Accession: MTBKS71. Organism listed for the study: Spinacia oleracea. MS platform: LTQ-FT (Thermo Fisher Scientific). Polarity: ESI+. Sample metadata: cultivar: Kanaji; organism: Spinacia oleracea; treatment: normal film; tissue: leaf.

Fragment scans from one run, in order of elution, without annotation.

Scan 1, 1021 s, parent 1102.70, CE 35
M/Z          I
-------------------------
339.06       5.2
485.24       12.7
486.22       22.3
487.22       5.7
504.43       3.8
536.31       4.9
607.23       12.2
608.33       10.0
633.17       3.8
638.29       2.9
647.08       17.6
648.23       27.1
665.28       81.8
666.31       100.0
746.12       4.7
892.40       12.2
893.35       4.0
971.32       3.6
989.39       5.0
1043.72      7.5
1044.54      27.5
1084.52      46.5

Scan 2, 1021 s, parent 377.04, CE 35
M/Z          I
-------------------------
307.91       56.9
308.96       100.0

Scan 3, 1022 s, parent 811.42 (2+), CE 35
M/Z          I
-------------------------
308.28       4.4
666.08       32.4
666.87       6.2
679.78       52.4
680.49       63.1
681.44       4.9
722.65       27.8
728.10       8.6
736.23       74.9
736.94       100.0
788.04       19.4
788.86       5.3
793.15       12.3
994.38       7.8
995.40       5.1
1065.42      14.8
1066.44      8.2
1164.45      31.5
1165.48      21.3
1166.45      6.0
1221.53      15.7
1222.46      11.8

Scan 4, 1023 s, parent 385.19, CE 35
M/Z          I
-------------------------
119.24       3.0
137.12       3.6
145.19       6.3
165.09       3.5
183.14       7.9
187.16       3.7
205.18       11.6
223.22       100.0
241.20       2.1
247.01       2.4
289.16       12.1
307.10       3.8
331.18       5.2
349.14       20.7
367.23       23.7

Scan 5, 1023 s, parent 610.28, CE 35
M/Z          I
-------------------------
174.12       3.1
192.24       2.6
195.16       18.1
224.30       2.7
236.23       8.3
336.14       2.9
365.22       13.5
366.21       4.6
368.16       11.8
369.32       2.6
380.26       2.7
397.25       99.8
398.22       24.7
404.17       2.2
434.17       2.7
436.21       12.4
437.28       2.6
448.22       100.0
449.27       23.3
577.18       23.7
578.23       8.1
592.25       4.0

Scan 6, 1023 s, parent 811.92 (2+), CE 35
M/Z          I
-------------------------
666.26       16.9
666.96       7.9
680.26       53.3
681.03       19.3
722.80       13.8
723.53       7.2
728.16       6.1
736.96       100.0
737.90       8.0
788.31       9.7
788.96       7.7
793.59       8.9
794.43       3.0
994.42       3.3
1065.40      4.3
1066.45      7.5
1067.48      3.5
1164.47      6.6
1165.48      18.3
1166.45      7.9
1222.53      10.2
1223.48      3.6

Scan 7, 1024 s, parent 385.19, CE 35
M/Z          I
-------------------------
119.21       2.2
121.11       2.3
137.14       5.9
145.13       5.5
165.18       2.8
183.12       8.7
205.17       11.0
223.22       100.0
241.19       3.2
265.17       2.3
289.11       11.8
307.32       2.5
331.04       6.6
349.19       25.5
367.12       19.7

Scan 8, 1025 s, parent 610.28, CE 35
M/Z          I
-------------------------
174.10       2.6
192.26       2.4
195.11       17.7
224.15       2.3
236.23       8.6
336.12       2.1
365.17       14.9
366.28       4.4
368.17       11.8
369.30       2.6
397.19       93.4
398.30       22.1
413.24       2.4
434.13       3.0
436.01       13.5
437.22       2.2
448.16       100.0
449.23       20.3
577.22       24.5
578.23       10.1
591.32       2.1
592.24       3.0

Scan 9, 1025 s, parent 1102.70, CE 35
M/Z          I
-------------------------
339.19       12.7
485.24       22.5
486.25       19.8
487.20       6.5
504.19       4.9
598.40       5.8
607.14       14.7
608.23       10.5
632.19       5.4
633.22       5.4
647.25       21.5
648.33       29.4
665.27       84.0
666.32       100.0
746.32       7.3
892.41       11.4
893.38       6.2
971.45       5.1
1043.37      4.9
1044.35      32.8
1083.61      8.1
1084.48      50.7

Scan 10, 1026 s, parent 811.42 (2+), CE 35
M/Z          I
-------------------------
308.23       3.4
666.08       24.1
666.93       3.5
680.05       64.6
680.98       10.6
722.36       9.9
723.05       11.3
727.69       6.0
736.56       100.0
737.43       16.3
788.06       15.6
793.34       4.6
793.95       4.6
994.40       3.9
1065.44      9.2
1066.47      5.9
1164.45      17.1
1165.45      12.3
1166.52      4.5
1221.52      11.7
1222.49      7.9
1223.45      3.5

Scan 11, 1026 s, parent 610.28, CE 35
M/Z          I
-------------------------
174.19       2.7
192.16       2.2
195.20       15.5
224.12       3.1
236.16       10.1
336.35       2.5
348.22       2.3
365.24       12.8
366.34       4.8
368.17       10.7
369.30       2.4
397.22       92.9
398.23       24.6
434.24       3.4
436.17       12.2
437.15       2.1
448.17       100.0
449.28       21.3
577.20       22.4
578.32       7.2
591.21       2.2
592.25       3.0

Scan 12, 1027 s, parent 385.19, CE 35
M/Z          I
-------------------------
119.21       3.1
137.14       5.3
145.10       6.1
165.24       2.1
183.18       7.0
205.11       11.3
223.09       100.0
241.09       3.2
265.15       2.1
289.28       12.2
331.26       6.2
349.15       26.7
367.12       25.9

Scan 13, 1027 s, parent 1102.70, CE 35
M/Z          I
-------------------------
339.20       9.8
372.14       4.7
391.26       5.5
485.19       17.7
486.18       22.0
487.14       5.0
536.30       5.8
607.34       6.6
608.21       14.3
620.29       6.1
647.25       20.9
648.28       25.0
665.19       86.6
666.17       100.0
745.47       5.9
874.34       6.9
892.58       11.3
893.29       9.7
1043.34      4.3
1044.42      22.5
1083.59      7.9
1084.53      37.4

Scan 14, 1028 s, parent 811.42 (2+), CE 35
M/Z          I
-------------------------
308.23       2.9
666.11       19.7
666.92       3.9
680.04       68.2
680.96       9.4
722.64       21.0
728.04       5.6
736.60       100.0
737.41       15.5
787.80       5.6
788.59       11.5
792.75       3.1
793.49       7.9
994.37       3.9
995.35       3.1
1065.37      8.6
1066.39      5.4
1164.48      16.6
1165.50      13.6
1166.51      5.4
1221.47      10.6
1222.51      9.7

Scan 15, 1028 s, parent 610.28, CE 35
M/Z          I
-------------------------
174.11       2.6
195.06       16.8
196.10       2.1
224.14       3.0
236.17       8.9
336.18       2.8
365.19       14.7
366.29       4.6
368.22       9.9
369.32       2.1
380.27       2.3
397.19       97.9
398.29       24.0
434.26       3.1
436.18       12.1
437.28       2.3
448.18       100.0
449.28       18.7
577.20       21.9
578.19       8.2
591.21       2.4
592.26       2.9

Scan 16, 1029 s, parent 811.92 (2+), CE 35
M/Z          I
-------------------------
666.20       14.1
666.95       10.6
680.23       42.2
680.98       30.1
722.83       11.4
723.48       8.3
727.72       3.5
736.99       100.0
737.93       10.3
788.69       18.0
793.62       6.6
794.40       2.8
995.38       2.8
1065.47      4.0
1066.52      5.9
1067.50      3.0
1164.44      7.5
1165.46      15.9
1166.41      8.2
1221.50      3.3
1222.49      8.9
1223.46      6.2

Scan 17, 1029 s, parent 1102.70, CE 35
M/Z          I
-------------------------
339.21       11.3
485.22       13.8
486.36       21.2
487.36       4.6
504.29       7.2
505.02       4.8
598.43       4.6
607.26       10.3
608.23       11.9
633.19       5.3
647.26       30.4
648.32       25.4
665.22       100.0
666.32       91.3
892.21       7.9
893.16       11.2
989.31       8.0
1043.63      6.0
1044.41      24.5
1074.36      4.6
1083.59      8.8
1084.53      35.7

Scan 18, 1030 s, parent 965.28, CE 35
M/Z          I
-------------------------
289.32       2.8
331.00       6.0
332.18       5.0
347.21       100.0
449.65       4.1
508.96       28.9
607.02       2.1
619.56       7.1
625.09       4.4
626.19       4.0
663.93       5.5
670.92       10.0
698.85       5.1
766.84       2.1
774.36       2.5
802.71       13.8
832.91       38.2

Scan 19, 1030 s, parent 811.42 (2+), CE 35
M/Z          I
-------------------------
308.22       3.7
666.03       23.1
667.03       4.0
679.80       42.5
680.48       39.1
722.59       18.6
723.48       4.2
727.87       8.0
736.58       100.0
737.44       14.6
787.80       8.9
788.49       10.2
793.20       9.2
794.04       4.2
994.42       5.6
1065.37      8.3
1066.39      6.2
1164.46      22.1
1165.52      15.0
1166.58      4.0
1221.43      10.0
1222.49      8.1

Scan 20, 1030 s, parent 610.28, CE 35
M/Z          I
-------------------------
174.25       3.0
192.09       2.2
195.15       17.7
224.17       3.0
236.16       9.2
348.32       2.2
365.23       15.6
366.22       5.7
368.08       11.5
369.23       2.9
397.18       100.0
398.27       24.3
434.29       2.9
436.12       14.3
437.25       2.1
448.18       95.8
449.19       25.0
577.22       23.2
578.32       9.1
591.29       2.2
592.27       2.2

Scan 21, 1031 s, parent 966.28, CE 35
M/Z          I
-------------------------
332.49       5.8
346.90       6.7
348.14       22.4
358.42       7.1
508.65       5.4
510.00       32.8
571.03       13.3
637.29       18.5
671.22       18.8
699.27       8.0
740.53       12.8
852.51       5.4
853.90       15.6
863.64       9.3
905.00       21.0
917.46       4.9
941.53       100.0
943.95       60.5
948.19       20.6
949.82       73.7

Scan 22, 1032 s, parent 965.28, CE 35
M/Z          I
-------------------------
289.12       2.0
303.20       2.2
316.13       6.3
331.23       2.4
332.18       25.8
347.09       100.0
509.01       22.4
626.26       6.6
670.79       19.4
754.43       6.6
802.93       3.8
833.02       29.7
845.22       5.4
872.40       3.5
893.36       6.7
895.23       3.2

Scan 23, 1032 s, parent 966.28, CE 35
M/Z          I
-------------------------
347.28       63.8
348.00       98.2
501.34       12.4
601.43       14.8
642.58       21.0
803.99       38.8
823.31       63.1
833.26       43.7
934.03       100.0
937.69       45.3

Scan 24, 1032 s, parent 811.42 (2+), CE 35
M/Z          I
-------------------------
308.18       5.6
666.10       39.6
666.97       7.3
679.75       65.4
680.51       70.8
722.56       29.8
723.44       6.9
727.70       9.6
728.51       5.6
736.33       95.2
736.95       100.0
788.13       31.2
793.06       13.5
793.77       6.9
994.44       8.3
1065.38      15.9
1066.43      9.9
1164.42      30.9
1165.45      22.1
1166.45      7.9
1221.56      17.2
1222.56      12.1

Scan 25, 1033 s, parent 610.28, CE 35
M/Z          I
-------------------------
174.11       3.6
192.09       3.2
195.11       17.4
224.11       3.2
236.13       9.1
336.28       2.7
365.18       12.0
366.30       5.2
368.14       11.0
369.29       3.0
397.16       96.5
398.19       27.1
434.26       2.8
436.07       13.9
437.25       3.3
448.20       100.0
449.20       22.4
577.20       25.6
578.21       9.5
592.26       3.1

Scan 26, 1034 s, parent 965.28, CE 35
M/Z          I
-------------------------
316.12       10.1
317.16       3.0
331.38       4.1
347.21       100.0
380.06       2.6
466.87       3.4
479.17       2.3
508.95       17.1
670.74       17.9
671.40       2.3
832.75       23.5

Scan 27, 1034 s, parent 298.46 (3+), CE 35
M/Z          I
-------------------------
273.24       9.5
282.67       18.3
289.26       16.9
347.22       12.1
347.84       2.2
380.62       3.2
387.95       3.3
397.84       5.2
403.38       3.5
411.66       100.0
412.33       29.7
425.74       24.3
426.35       4.9

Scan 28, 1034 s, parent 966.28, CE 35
M/Z          I
-------------------------
340.38       37.8
347.09       20.6
348.10       40.9
399.62       24.2
564.36       8.9
624.29       11.8
641.92       27.8
671.32       20.7
672.16       15.0
745.83       26.9
905.43       38.5
930.34       8.2
931.30       95.2
936.06       57.7
944.33       100.0

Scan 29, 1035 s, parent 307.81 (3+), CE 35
M/Z          I
-------------------------
292.23       2.2
298.60       6.1
347.21       2.5
397.87       3.2
411.84       100.0
425.85       11.0

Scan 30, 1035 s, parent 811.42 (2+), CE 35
M/Z          I
-------------------------
308.19       3.2
666.12       21.4
666.98       4.0
680.06       68.4
681.03       11.9
722.36       8.6
723.03       12.9
727.71       6.8
736.60       100.0
737.48       18.5
787.81       7.8
788.49       11.7
793.06       6.8
793.92       5.5
994.34       4.6
1065.40      9.2
1066.41      5.7
1164.48      19.9
1165.49      12.9
1166.47      4.8
1221.50      9.7
1222.53      6.7

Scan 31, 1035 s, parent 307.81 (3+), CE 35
M/Z          I
-------------------------
292.09       2.3
298.68       5.4
347.18       2.2
397.69       3.4
411.86       100.0
425.93       10.3

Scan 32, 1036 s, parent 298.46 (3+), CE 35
M/Z          I
-------------------------
273.25       7.6
282.69       20.4
289.19       17.9
347.17       12.3
380.71       2.4
387.83       5.0
397.87       4.5
403.29       2.7
411.64       100.0
412.31       30.7
425.69       21.1
426.31       5.5

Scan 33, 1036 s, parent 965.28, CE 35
M/Z          I
-------------------------
308.22       15.3
314.29       13.4
316.07       6.8
328.43       18.1
347.16       100.0
482.09       16.2
492.13       12.4
492.88       7.2
508.76       73.1
561.09       11.8
584.41       7.0
735.61       19.6
738.69       6.8
747.61       11.8
764.42       6.3
766.37       9.8
832.84       49.7
864.64       18.5
928.01       13.5
934.72       29.5
946.48       10.8
948.24       16.9

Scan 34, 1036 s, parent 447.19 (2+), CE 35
M/Z          I
-------------------------
338.77       2.1
365.81       2.4
370.81       2.2
402.01       3.8
402.93       3.8
410.41       44.9
411.41       56.4
415.79       14.7
417.08       4.1
423.57       2.5
424.36       100.0
433.11       91.8
433.72       33.0
438.51       19.6
439.32       2.5

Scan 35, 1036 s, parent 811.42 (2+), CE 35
M/Z          I
-------------------------
308.26       3.3
666.10       20.4
666.88       3.0
679.74       26.7
680.46       45.1
722.66       16.5
727.61       5.3
728.42       3.0
736.58       100.0
737.43       17.9
788.18       18.1
793.70       6.7
994.37       4.9
995.51       3.4
1065.35      8.4
1066.40      6.9
1164.49      17.0
1165.53      15.3
1166.52      3.8
1221.50      10.0
1222.47      8.4
1223.48      3.6

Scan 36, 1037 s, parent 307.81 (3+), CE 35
M/Z          I
-------------------------
282.68       2.1
298.62       6.3
347.10       2.3
397.90       4.9
411.86       100.0
425.69       6.7
426.34       3.0

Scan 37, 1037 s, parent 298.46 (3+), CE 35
M/Z          I
-------------------------
273.27       6.8
282.54       12.6
283.27       2.3
289.27       14.2
347.26       9.9
387.64       2.6
397.70       3.4
403.14       2.3
411.82       100.0
425.85       25.5

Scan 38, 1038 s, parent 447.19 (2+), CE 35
M/Z          I
-------------------------
338.78       2.1
365.77       2.7
401.94       2.6
403.35       3.4
410.40       36.7
411.41       46.6
415.61       8.9
416.26       4.7
417.44       5.3
424.34       87.3
425.33       2.7
433.32       100.0
438.51       14.4
439.32       2.8

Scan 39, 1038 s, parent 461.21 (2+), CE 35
M/Z          I
-------------------------
370.74       2.6
403.48       2.1
415.63       2.1
417.44       5.0
424.46       38.9
425.44       40.5
429.84       10.1
438.38       85.7
447.38       100.0
452.12       5.7
452.89       6.9

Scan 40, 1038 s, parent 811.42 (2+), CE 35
M/Z          I
-------------------------
308.20       5.8
665.80       19.5
666.49       25.3
679.75       56.0
680.47       70.6
722.59       26.0
728.10       10.4
736.26       79.0
737.00       100.0
788.04       25.5
788.87       7.9
793.19       10.4
794.11       5.5
994.42       8.3
995.44       6.7
1065.43      10.6
1066.44      7.9
1164.50      26.9
1165.52      24.8
1166.48      6.6
1221.60      15.8
1222.55      12.7

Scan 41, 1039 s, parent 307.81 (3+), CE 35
M/Z          I
-------------------------
298.61       5.2
347.17       2.5
397.93       4.4
411.84       100.0
425.67       7.7
426.33       3.1

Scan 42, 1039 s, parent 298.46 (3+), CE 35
M/Z          I
-------------------------
273.26       8.4
282.58       14.3
289.19       13.2
347.19       9.6
380.77       2.5
387.80       2.6
397.69       2.2
411.80       100.0
425.70       17.5
426.32       4.0

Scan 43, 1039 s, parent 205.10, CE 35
M/Z          I
-------------------------
188.09       100.0

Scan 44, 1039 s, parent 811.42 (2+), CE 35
M/Z          I
-------------------------
666.08       34.6
666.97       8.2
680.03       100.0
681.00       19.4
722.63       24.5
723.44       5.0
727.39       5.5
728.11       9.1
736.30       84.8
737.00       97.8
788.05       26.1
792.76       5.9
793.53       13.2
994.38       6.7
995.45       5.2
1065.41      12.5
1066.45      7.4
1164.51      31.2
1165.51      21.7
1166.48      6.4
1221.54      16.6
1222.55      10.7

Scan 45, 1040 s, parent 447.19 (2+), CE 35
M/Z          I
-------------------------
401.97       2.6
403.02       3.3
410.35       32.3
411.43       39.2
414.82       2.1
415.85       10.9
417.31       4.5
424.30       81.5
425.30       2.3
433.32       100.0
438.47       11.8
439.29       2.9

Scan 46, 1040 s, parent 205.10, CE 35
M/Z          I
-------------------------
188.09       100.0

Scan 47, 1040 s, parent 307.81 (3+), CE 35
M/Z          I
-------------------------
244.18       2.6
280.06       2.9
298.55       6.9
347.32       3.0
397.87       3.2
411.83       100.0
425.66       7.4
426.30       3.1

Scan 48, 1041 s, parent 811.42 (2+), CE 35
M/Z          I
-------------------------
666.09       22.0
666.93       3.8
679.86       34.3
680.47       43.4
722.67       18.4
723.50       3.2
727.62       6.5
728.42       3.1
736.59       100.0
737.43       14.4
787.69       6.6
788.35       7.1
793.10       6.2
793.93       5.0
994.38       4.7
1065.36      8.0
1066.41      6.4
1164.44      19.6
1165.43      15.0
1166.41      4.9
1221.46      10.5
1222.50      10.1

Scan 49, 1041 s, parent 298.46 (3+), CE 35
M/Z          I
-------------------------
273.21       5.2
282.58       12.9
283.34       2.2
289.23       13.1
347.32       8.5
387.73       2.9
397.72       2.7
403.16       2.6
411.79       100.0
425.88       21.0

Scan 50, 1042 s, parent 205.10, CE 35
M/Z          I
-------------------------
188.08       100.0

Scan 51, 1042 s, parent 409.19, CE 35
M/Z          I
-------------------------
146.10       5.2
188.18       45.9
205.05       100.0
244.11       2.7
391.23       3.0

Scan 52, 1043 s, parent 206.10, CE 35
M/Z          I
-------------------------
188.13       100.0
189.12       47.2

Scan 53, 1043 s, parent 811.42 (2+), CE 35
M/Z          I
-------------------------
308.22       3.8
665.80       13.1
666.49       14.4
680.08       71.3
680.98       10.0
722.62       17.4
723.40       3.8
727.68       5.9
736.56       100.0
737.38       22.3
787.79       7.6
788.52       11.6
793.13       8.4
793.93       3.9
994.40       4.1
1065.41      8.4
1066.44      7.4
1164.48      21.4
1165.55      15.3
1166.63      4.4
1221.48      12.4
1222.54      7.2

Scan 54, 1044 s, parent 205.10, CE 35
M/Z          I
-------------------------
188.09       100.0

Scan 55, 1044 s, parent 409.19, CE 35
M/Z          I
-------------------------
146.19       5.0
188.08       44.3
205.13       100.0
244.03       3.1
254.34       2.0
322.30       2.3
388.42       2.5
391.13       4.9
392.18       7.0

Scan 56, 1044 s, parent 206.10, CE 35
M/Z          I
-------------------------
188.07       100.0
189.16       21.0

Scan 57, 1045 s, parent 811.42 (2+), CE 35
M/Z          I
-------------------------
665.82       14.3
666.50       20.3
679.70       37.9
680.44       62.6
722.66       20.5
723.41       6.0
727.60       7.7
728.40       5.1
736.25       56.0
736.93       100.0
737.90       4.7
788.07       21.3
793.49       7.5
994.37       6.5
1065.42      10.7
1066.45      9.4
1164.46      23.3
1165.51      18.5
1166.58      5.9
1221.50      11.5
1222.45      11.5
1223.52      5.5

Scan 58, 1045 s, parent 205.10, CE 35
M/Z          I
-------------------------
188.08       100.0

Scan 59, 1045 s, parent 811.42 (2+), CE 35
M/Z          I
-------------------------
308.26       3.8
665.75       10.7
666.45       14.4
680.03       68.2
680.93       9.8
722.57       15.4
723.43       5.5
727.65       5.7
736.56       100.0
737.56       12.1
788.04       13.5
788.96       4.0
793.17       8.2
794.01       6.0
994.43       5.5
1065.33      8.3
1066.43      6.1
1164.44      17.1
1165.46      14.3
1166.44      5.1
1221.61      10.5
1222.53      6.7

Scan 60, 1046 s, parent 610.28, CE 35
M/Z          I
-------------------------
174.11       3.8
195.16       16.0
224.29       4.0
236.28       8.2
336.17       2.1
348.16       2.8
365.25       13.5
366.24       4.8
368.13       11.6
369.23       2.4
380.19       2.1
397.21       93.3
398.21       22.8
434.14       2.7
436.12       13.6
437.19       3.1
448.18       100.0
449.23       22.0
577.27       23.6
578.36       6.9
591.29       3.2
592.30       2.8

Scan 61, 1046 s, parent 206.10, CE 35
M/Z          I
-------------------------
188.06       100.0
189.08       95.5

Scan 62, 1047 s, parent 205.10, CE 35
M/Z          I
-------------------------
188.08       100.0

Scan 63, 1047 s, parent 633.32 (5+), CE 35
M/Z          I
-------------------------
593.90       17.0
595.96       7.3
597.45       73.2
606.88       13.9
607.72       10.6
610.86       19.4
614.29       9.4
615.95       8.5
617.68       9.5
619.34       10.1
621.05       15.2
713.44       16.2
717.94       100.0
720.66       13.3
730.40       9.3
734.13       8.9
738.10       8.9
742.15       24.1
746.02       43.2
746.70       97.6
763.03       15.1
769.76       12.6
